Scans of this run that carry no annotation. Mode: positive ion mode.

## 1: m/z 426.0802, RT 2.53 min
132.1028 848,
151.0995 591,
182.0633 2571,
184.9488 720,
198.0317 1003,
224.8949 1182,
234.9053 977,
234.9822 823,
237.0786 720,
298.9894 591,
341.0187 540,
341.1573 514,
346.1245 10000,
347.1277 2006,
348.1194 1157,
362.9858 643,
379.1569 488,
381.9744 668

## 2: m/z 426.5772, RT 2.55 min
99.0890 1566,
110.0721 7173,
120.0808 10000,
121.0775 2171,
129.0998 2121,
170.1267 1666,
183.1451 1869,
212.1170 1566,
232.0838 1768,
233.1786 1869,
257.0171 1869,
257.1393 6819,
267.1551 4294,
279.1700 1718,
285.1289 1819,
286.1389 1768,
295.1472 3081,
306.9803 2121,
328.0058 2121,
346.1221 1970,
349.8703 4544,
350.7283 6262,
357.2225 1666,
372.2437 1515,
383.0167 1666,
389.2044 1919,
390.1887 1666,
394.2197 2121,
406.8989 2121,
411.2538 3181,
414.1897 6464,
421.2496 2171

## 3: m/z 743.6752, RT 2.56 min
240.1298 852,
241.1367 1090,
242.0848 750,
334.1587 732,
337.1586 630,
344.1737 1176,
379.2276 648,
383.1770 988,
433.1140 698,
442.2068 1107,
451.1922 681,
497.2043 954,
506.2809 681,
509.6060 715,
578.3021 1124,
585.8220 630,
595.2036 835,
610.3447 681,
610.9392 715,
616.9039 1107,
622.8453 665,
649.5667 681,
654.2953 920,
655.8259 665,
657.3011 681,
672.3049 732,
675.9681 630,
678.3465 1039,
680.3511 2625,
680.8521 2300,
688.6533 648,
708.1174 665,
737.6620 835,
738.0097 1210,
738.6660 801,
743.6736 10000

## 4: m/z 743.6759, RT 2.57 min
125.0324 504,
157.0988 607,
167.0931 607,
183.1006 548,
184.0694 504,
186.1216 533,
214.1253 1200,
232.9894 770,
271.1142 504,
338.1507 992,
365.1551 593,
428.1594 504,
465.2553 518,
497.2054 1155,
499.3486 504,
504.7654 1141,
537.2879 593,
578.2795 593,
578.3183 533,
625.3557 607,
644.0036 504,
664.9863 504,
680.3395 889,
680.8459 1111,
681.3524 518,
708.9851 533,
715.3650 533,
729.3135 919,
737.9905 859,
739.1012 622,
740.2821 504,
743.6742 10000

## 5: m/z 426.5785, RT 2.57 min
110.0676 3506,
120.0792 10000,
121.0866 1700,
129.1002 2371,
212.1234 1649,
227.1140 4226,
232.9659 1598,
251.1597 1289,
256.1788 1340,
257.1264 1547,
258.1679 2732,
267.1215 1700,
267.1494 2527,
270.1785 1700,
285.1372 2578,
295.1457 4536,
296.2181 1649,
299.1326 2474,
301.1118 1340,
339.0115 1495,
340.2003 2629,
346.1177 2217,
350.2370 1083,
350.9958 1753,
356.1983 2166,
382.9950 1598,
394.2184 2937,
414.1897 2166,
424.1968 1185,
424.7627 1700

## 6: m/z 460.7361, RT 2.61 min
157.1060 540,
174.0487 504,
193.1106 504,
195.1242 649,
198.1312 576,
223.1034 504,
263.1405 10000,
264.1425 1027,
264.9795 486,
274.8997 594,
284.9945 721,
287.0908 612,
300.9730 504,
316.0330 504,
327.1609 540,
329.6682 486,
343.0721 558,
346.0025 703,
350.1650 991,
351.1797 811,
353.1599 649,
355.1883 667,
366.1696 468,
378.1913 522,
380.0889 739,
381.9630 612,
383.9231 703,
392.9853 576,
400.9945 667,
405.0789 685,
405.1814 504,
432.2236 540,
438.1873 468,
440.9580 468,
451.7262 504,
460.7386 2595

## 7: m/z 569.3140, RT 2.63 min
149.0694 692,
216.1284 944,
232.9982 912,
239.9462 1163,
246.2983 1415,
250.0441 660,
268.1110 944,
314.2049 1257,
317.1022 723,
328.2065 1069,
358.0708 975,
358.8020 1132,
358.9533 1353,
369.1639 1069,
372.9790 535,
373.2864 1541,
375.1168 1289,
389.9920 755,
395.1612 660,
421.9797 881,
432.8277 1100,
440.2655 629,
452.4804 975,
454.8976 566,
472.0067 1132,
482.2425 660,
488.2216 818,
488.3661 1447,
498.6812 1100,
502.9384 1321,
511.1931 566,
539.5750 1069,
557.3055 944,
567.1505 849,
569.3216 10000

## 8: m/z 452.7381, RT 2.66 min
120.0807 431,
239.0916 586,
254.1604 652,
263.1399 10000,
264.1457 1625,
321.6699 728,
350.1756 1003,
361.1930 879,
370.2002 1176,
370.7015 959,
408.2473 511,
443.7294 710,
444.2335 826,
452.7377 2942

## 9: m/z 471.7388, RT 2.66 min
86.0957 10000,
93.0667 952,
110.0720 2722,
132.1022 6860,
133.1023 1106,
159.0900 1372,
165.0773 1194,
169.0172 863,
191.8672 1172,
241.9119 840,
245.1859 3164,
256.0895 995,
296.1552 2522,
296.9327 840,
297.1528 1084,
306.1217 1327,
307.1246 1172,
313.1517 1084,
324.1473 5220,
326.1443 1172,
341.6523 885,
344.1610 1106,
349.6569 2301,
365.1812 1283,
384.1453 840,
384.1876 1704,
385.1519 929,
397.1782 1527,
398.6747 995,
426.1955 863,
435.1814 1593,
440.2434 995,
453.1809 1438,
453.2090 1372,
454.1822 1394,
462.7349 2190

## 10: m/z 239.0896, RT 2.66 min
120.0720 547,
150.0903 807,
182.9666 651,
194.1095 938,
196.9732 1172,
239.0889 10000

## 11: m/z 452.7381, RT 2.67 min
120.0817 416,
263.1404 10000,
264.1435 2280,
321.6757 806,
347.6956 507,
350.1719 945,
361.1920 731,
370.1980 1418,
370.7068 856,
408.2380 762,
443.7272 601,
444.2343 598,
452.7389 1698

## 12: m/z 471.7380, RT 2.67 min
86.0968 10000,
110.0708 1169,
132.1034 9741,
158.0826 1006,
159.0761 1299,
165.0803 1104,
186.9724 1299,
199.1757 909,
245.1858 2142,
255.0667 1136,
256.1067 1266,
270.1034 1071,
296.1474 6006,
297.1195 1006,
312.0981 1201,
324.1489 2467,
325.1541 3149,
328.1317 1104,
332.1374 1526,
349.6513 1136,
350.1459 1364,
350.1741 1006,
359.3991 1104,
370.1806 1201,
383.1797 909,
383.7003 1071,
392.1897 1201,
397.1912 1266,
434.0522 974,
448.1895 1299,
453.1732 1234,
457.1968 1169,
458.6985 1039,
459.7078 1299

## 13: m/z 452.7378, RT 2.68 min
120.0801 881,
185.0923 582,
237.1387 404,
254.1618 408,
263.0896 441,
263.1398 10000,
264.1431 2009,
265.1422 469,
312.6740 453,
321.6777 526,
350.1713 885,
361.1905 1375,
370.1958 1014,
371.2033 457,
408.2363 469,
443.7312 1213,
444.2318 461,
452.7380 1613

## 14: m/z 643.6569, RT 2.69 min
86.0969 6001,
110.0762 9819,
129.0975 5090,
135.0053 7456,
177.0881 5454,
201.0835 4910,
201.1258 6182,
216.9220 4546,
323.1882 4182,
332.9292 5090,
383.9827 4546,
388.2089 6362,
389.9746 6729,
403.0273 5454,
419.0475 5815,
423.1977 4182,
448.9844 4546,
453.0287 7998,
458.0222 4182,
462.9267 4182,
469.3236 4726,
478.2727 5815,
491.8183 5274,
498.9496 4726,
502.5092 5090,
504.9638 7090,
529.0394 4726,
531.7251 4726,
547.9483 5635,
552.1195 6001,
562.2507 5815,
575.1927 5274,
580.1280 4363,
626.3121 6182,
638.0003 5274,
641.3129 10000

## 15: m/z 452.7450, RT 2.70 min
150.0538 414,
185.0946 444,
217.1402 674,
229.0508 521,
245.9299 551,
250.2965 459,
252.1347 521,
259.1554 475,
261.1615 429,
263.1412 10000,
265.0282 459,
286.9361 490,
301.1904 704,
308.6877 490,
312.6608 812,
321.6711 1516,
328.9870 612,
347.1985 1072,
350.1714 1547,
364.1392 628,
365.0939 505,
370.1808 505,
370.7047 980,
394.0311 475,
398.6881 612,
408.2540 643,
414.7912 643,
429.0651 475,
435.2216 444,
444.2383 490

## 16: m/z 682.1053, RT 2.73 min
83.0231 1054,
231.0476 1278,
254.1524 3098,
263.1389 1373,
264.1436 2108,
275.0081 1086,
311.1655 1086,
355.1299 1182,
362.2285 1533,
383.1808 1438,
389.9571 1533,
396.1701 1373,
400.2339 1150,
418.2118 1246,
424.1638 1214,
429.1744 1438,
457.2007 1373,
484.2967 2013,
498.2824 1182,
498.7984 1278,
506.3025 1086,
510.9431 1278,
532.5389 1406,
539.5881 3130,
554.8324 2333,
555.3333 1598,
563.2708 1310,
564.2742 1406,
588.2790 1118,
592.2902 1182,
635.9802 1118,
665.2557 1438,
676.5161 1118,
679.3888 2205,
679.8156 1406,
682.1045 10000

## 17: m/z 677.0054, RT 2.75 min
127.0879 1712,
197.1313 2732,
213.0892 2130,
214.1565 5091,
242.1481 2823,
263.1419 9579,
273.1339 2268,
284.1002 1898,
288.2708 2175,
299.1725 10000,
322.2025 1806,
367.2370 3380,
368.2407 1712,
412.2516 2407,
413.2628 2732,
415.2611 1712,
421.6997 3102,
422.2177 1712,
457.2222 2593,
489.2329 1806,
512.9372 1759,
527.7584 2130,
539.9163 4768,
540.2716 1851,
545.8303 1806,
577.7705 3982,
589.8502 1898,
590.7725 1991,
591.6118 2407,
631.3397 1759,
632.8168 1759,
633.3511 1712,
658.8066 1712,
666.6487 2452,
670.6758 2175,
671.0062 5277

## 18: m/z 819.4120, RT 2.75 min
198.1371 778,
252.9222 701,
258.9286 681,
263.1356 1615,
281.0962 623,
332.1365 642,
382.6804 623,
402.2267 798,
408.8565 759,
415.2082 875,
446.1428 623,
492.2407 837,
527.7440 798,
615.7853 895,
616.3972 642,
622.0347 798,
633.3035 701,
644.0137 1187,
658.6254 778,
676.3049 856,
679.3224 720,
728.8854 603,
764.1908 720,
764.4003 662,
796.6014 642,
796.8192 875,
798.2390 895,
807.9764 914,
811.7363 1012,
815.4297 642,
816.8458 603,
817.8397 662,
819.4164 10000

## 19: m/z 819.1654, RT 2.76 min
202.0271 981,
203.0483 1063,
219.0922 954,
263.1400 3105,
264.1395 1063,
284.1657 899,
300.9417 1526,
312.1605 1035,
315.0799 927,
339.1660 1199,
339.2925 1090,
344.1970 1063,
364.1736 954,
383.6798 1226,
403.1766 1335,
442.2399 1635,
511.8606 899,
516.0594 981,
535.2771 927,
578.2707 1035,
591.8154 981,
694.1508 1144,
707.3657 927,
710.4172 1362,
710.6578 954,
720.9059 954,
736.6498 1035,
743.7554 1444,
764.4111 899,
791.7997 1417,
799.5815 1008,
815.1788 981,
819.1608 10000

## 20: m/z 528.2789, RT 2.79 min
86.0963 10000,
87.0974 917,
130.0694 771,
132.1007 7041,
133.1056 750,
134.1096 750,
173.1325 1438,
190.1287 812,
193.0501 625,
228.1000 667,
234.1239 3687,
245.1868 2876,
251.1557 2063,
255.1748 667,
294.1945 687,
324.1451 1958,
325.1461 709,
327.6542 875,
332.2256 750,
334.1675 687,
341.1987 1438,
355.1188 1229,
362.6783 646,
367.8148 792,
397.6792 1000,
406.6901 1104,
407.1894 687,
439.7250 1792,
453.7215 1438,
454.2160 812,
455.7357 771,
462.7357 1292,
472.2936 729,
475.1940 709,
519.2739 896,
526.1224 646

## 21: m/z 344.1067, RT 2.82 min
121.1047 209,
135.0084 409,
151.0962 359,
155.1070 299,
159.0326 329,
159.0544 249,
164.0638 170,
181.0513 189,
218.0674 319,
224.0919 319,
257.0013 199,
258.1144 189,
267.0403 239,
279.0904 279,
283.9659 449,
285.1209 1237,
286.1343 698,
289.1884 189,
296.0464 618,
296.0997 628,
297.1075 259,
302.0119 209,
310.0593 279,
311.1149 468,
328.2041 369,
329.0793 329,
344.1082 10000

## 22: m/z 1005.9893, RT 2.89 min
203.0474 1970,
225.1221 2190,
248.1227 2700,
252.1363 2920,
263.1405 10000,
264.1448 2335,
295.1441 2190,
310.1338 1898,
323.9940 2117,
324.1279 1898,
330.1240 2482,
347.1324 2482,
353.1238 1898,
381.1551 2773,
492.2220 2700,
523.1406 2190,
554.2473 1970,
589.2399 1825,
592.2581 2043,
593.3010 2847,
601.7755 2482,
644.0153 3503,
692.8845 3140,
731.8403 3723,
758.4072 2920,
809.3714 4014,
809.9501 1898,
810.4057 2263,
817.0388 3284,
834.4528 1898,
860.4091 2700,
881.7491 1898,
892.8771 1825,
919.7699 2335,
936.8796 1970,
1005.9991 9053

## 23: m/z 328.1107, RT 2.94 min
147.1204 296,
149.0703 195,
150.0919 795,
152.0150 257,
174.9541 265,
182.0664 374,
187.0215 210,
210.9307 179,
227.1215 234,
270.0660 195,
280.1098 436,
281.0714 202,
295.1247 421,
297.1248 265,
309.0742 312,
313.0887 475,
328.1129 10000

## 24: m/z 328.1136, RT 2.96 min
120.0809 406,
150.0921 782,
154.0186 290,
219.0761 406,
263.2225 406,
268.9726 464,
280.1064 928,
281.1121 478,
285.1161 696,
288.1035 391,
294.1247 261,
297.0931 522,
305.0206 348,
307.0984 406,
313.0855 1029,
315.0858 493,
316.0649 449,
316.1729 507,
328.1141 10000

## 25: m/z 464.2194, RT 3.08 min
89.0560 158,
120.0848 208,
171.0430 180,
180.0985 242,
197.1053 259,
203.0734 191,
209.1099 265,
218.1044 248,
231.0827 175,
253.0866 248,
271.1105 316,
285.1316 265,
287.1086 175,
288.1633 1538,
297.1226 2913,
297.1650 270,
298.1312 501,
299.1273 163,
307.0612 191,
308.9557 163,
330.1722 169,
335.1492 191,
344.1818 191,
346.1595 214,
358.1520 259,
376.9931 231,
389.1666 180,
391.1867 237,
404.1535 265,
404.1938 445,
406.1996 270,
421.0160 186,
445.5124 225,
447.2379 366,
449.2146 191,
464.2180 10000

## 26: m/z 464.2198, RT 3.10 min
125.0921 143,
136.0772 137,
175.0763 137,
175.1088 174,
177.0465 196,
180.0988 159,
199.1026 137,
210.0886 190,
234.0546 143,
263.0843 180,
267.1085 254,
271.1046 217,
271.2074 137,
273.2244 180,
279.1107 206,
288.1591 417,
297.1226 1808,
298.1169 497,
300.1420 233,
303.1369 196,
313.1250 159,
329.0717 238,
330.1660 137,
331.1462 211,
331.1707 312,
336.1531 211,
344.1797 137,
347.7785 153,
352.9363 227,
366.9652 296,
388.1660 206,
391.1519 180,
405.2014 132,
417.3723 169,
447.2177 312,
464.2180 10000

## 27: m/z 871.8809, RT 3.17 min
86.0945 3115,
102.0531 2725,
120.0804 4038,
127.0879 5430,
129.1040 6680,
130.0638 5269,
136.0760 7173,
155.0810 2888,
159.0922 10000,
203.1243 2213,
223.1113 2050,
276.1569 2869,
292.1700 5923,
320.1318 2234,
373.2061 3628,
487.2449 2316,
588.3035 2356,
643.3142 2255,
647.1915 2111,
647.7601 2479,
687.3600 4612,
751.8773 2192,
755.0496 3545,
755.2203 2686,
786.4475 2255,
787.4831 2255,
851.6651 2152,
857.4686 2090,
865.7759 2029,
865.9439 2131,
866.9607 2274,
867.7141 2520,
868.2496 2050,
868.4436 4487,
868.7578 2888,
868.9444 2050

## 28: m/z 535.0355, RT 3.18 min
118.8674 624,
144.0655 745,
144.0862 555,
177.0959 537,
188.0748 5200,
286.9659 312,
289.0034 693,
299.9828 451,
302.9889 2668,
305.9481 624,
313.9774 503,
314.9842 520,
317.1159 641,
317.9019 381,
317.9786 503,
342.9612 381,
344.3614 364,
344.6682 347,
346.9813 659,
348.9774 3813,
350.9724 555,
351.0032 485,
363.9729 503,
367.9651 381,
399.0969 433,
406.9838 537,
443.9928 641,
445.1617 641,
449.9416 503,
456.9706 537,
491.0510 399,
492.1007 416,
518.6221 693,
532.2225 988,
533.0662 364,
535.0341 10000

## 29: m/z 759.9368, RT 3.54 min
84.0431 1736,
86.0958 10000,
110.0716 1528,
120.0819 6772,
129.1032 4358,
130.0659 1434,
159.0946 3982,
187.1119 1774,
215.1408 1510,
245.0809 1490,
253.1685 2037,
272.1361 2000,
666.9794 2019,
668.6138 1528,
680.1128 1245,
683.7665 1396,
700.3559 1962,
709.6810 2151,
722.1235 1547,
742.5602 1396,
744.5268 1434,
745.8206 1434,
750.8674 1321,
757.5150 1774

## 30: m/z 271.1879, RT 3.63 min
135.0787 294,
161.1290 622,
183.2210 414,
211.0864 691,
253.1355 501,
271.1870 10000

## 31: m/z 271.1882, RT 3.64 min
101.0594 555,
111.0756 705,
125.9860 598,
185.1085 620,
189.1284 620,
249.9633 705,
252.1834 491,
255.0638 555,
271.1900 10000

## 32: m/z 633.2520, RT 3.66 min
120.0783 338,
169.0670 497,
176.0900 447,
190.0877 567,
210.0923 328,
239.1224 378,
241.1300 517,
243.1195 348,
271.1421 497,
282.1139 348,
289.1165 378,
299.1050 368,
299.1392 4006,
300.1431 497,
301.1288 537,
317.1155 676,
325.1215 457,
327.1354 934,
333.1414 338,
381.1505 388,
384.1708 428,
425.9863 576,
427.1487 626,
429.1679 467,
438.2895 447,
456.3141 2554,
457.3177 467,
459.3450 467,
478.1866 368,
488.2141 378,
535.6497 388,
537.2051 368,
572.2125 368,
615.2519 358,
617.9579 348,
633.2548 10000

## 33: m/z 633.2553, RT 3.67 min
172.0775 239,
190.0901 239,
203.0765 136,
205.0988 463,
206.1049 195,
222.0772 162,
225.0987 209,
243.0614 151,
255.1172 386,
273.1236 162,
283.1074 165,
285.1253 195,
286.1297 363,
287.1365 147,
299.1404 3086,
300.1424 635,
301.1083 235,
315.1308 154,
323.1405 202,
327.1410 404,
333.1462 246,
345.1475 213,
383.1568 151,
399.1575 154,
427.1478 474,
428.1702 224,
429.1654 679,
433.1855 140,
456.3128 264,
514.2148 140,
525.2014 143,
531.7037 173,
573.2418 162,
588.2581 187,
631.2343 165,
633.2538 10000

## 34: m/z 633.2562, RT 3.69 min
127.1092 393,
129.1015 267,
165.0937 282,
205.0984 468,
225.1033 297,
255.1188 260,
257.1296 297,
273.1154 386,
281.1234 282,
283.1417 260,
285.1217 371,
286.0873 275,
286.1356 289,
297.8434 282,
299.1382 4285,
300.1449 891,
301.1165 564,
302.1338 304,
315.1316 446,
317.1167 706,
327.1267 416,
333.1505 327,
401.1772 289,
411.1613 423,
412.1658 275,
427.1528 980,
429.1681 720,
430.1702 275,
458.4253 408,
459.3459 379,
480.8772 282,
533.3248 327,
548.1364 275,
564.5442 282,
590.7764 275,
633.2540 10000

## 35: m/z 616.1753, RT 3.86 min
185.9519 654,
217.0363 593,
227.9274 608,
240.8920 532,
242.2765 532,
245.9374 486,
282.8297 486,
287.1406 821,
287.9503 760,
289.9425 501,
327.2654 532,
379.2550 562,
387.0233 517,
387.0779 532,
407.3694 501,
413.9846 1079,
415.9746 486,
422.3421 547,
426.1075 486,
454.9959 517,
470.9927 486,
481.8381 608,
494.2006 501,
497.1412 501,
498.1549 684,
507.9515 547,
511.2357 517,
540.0078 988,
546.0492 517,
557.1661 2720,
568.1793 517,
594.0994 517,
599.2134 593,
599.2505 654,
614.1724 562,
616.1730 10000

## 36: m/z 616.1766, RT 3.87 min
83.0209 113,
142.9387 116,
228.1898 109,
228.9073 132,
248.8390 129,
253.1161 97,
282.2355 100,
287.1420 113,
292.9481 135,
366.3166 109,
384.3462 106,
404.0958 116,
413.9693 103,
428.1774 93,
480.2270 286,
497.1427 119,
498.1528 786,
499.1399 406,
500.1567 126,
500.9420 97,
523.0276 126,
539.9927 138,
545.9163 116,
555.1523 109,
557.0905 126,
557.1603 1442,
558.1639 801,
559.1598 216,
578.2633 103,
583.2796 126,
587.6671 145,
594.9180 132,
599.2439 264,
606.3280 119,
614.1784 885,
616.1786 10000

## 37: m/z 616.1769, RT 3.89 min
277.1181 59,
393.9665 77,
422.2297 91,
423.0700 56,
497.1551 65,
498.1500 634,
499.1499 343,
542.1448 65,
555.1672 173,
556.5361 59,
557.1633 1368,
558.1660 594,
559.1685 177,
599.2514 106,
600.2422 59,
614.1816 771,
616.1766 10000

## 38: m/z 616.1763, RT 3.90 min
497.1436 153,
498.1505 961,
499.1530 131,
555.1689 149,
557.1646 2096,
558.1153 95,
558.1681 770,
559.1656 84,
614.1793 800,
616.1765 10000

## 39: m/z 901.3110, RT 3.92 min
557.1633 995,
615.1959 401,
616.1746 10000,
617.1777 4207,
618.1814 1213

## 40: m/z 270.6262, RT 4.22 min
95.0808 8808,
100.9875 9285,
172.9888 7855,
174.0088 8332,
205.2003 10000,
213.1404 5715,
246.1252 8332,
254.2490 6430

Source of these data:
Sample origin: Homo sapiens
Instrument: maXis
Preparation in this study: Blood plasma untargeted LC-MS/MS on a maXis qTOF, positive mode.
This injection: material: blood plasma; treatment: probe drugs (omeprazole, dextromethorphan, caffeine, midazolam); time: 240 min after dosing; method: LC-MS/MS positive mode maXis; clinical group: before antibiotics
Dataset: INN - Drug Metabolism Blood
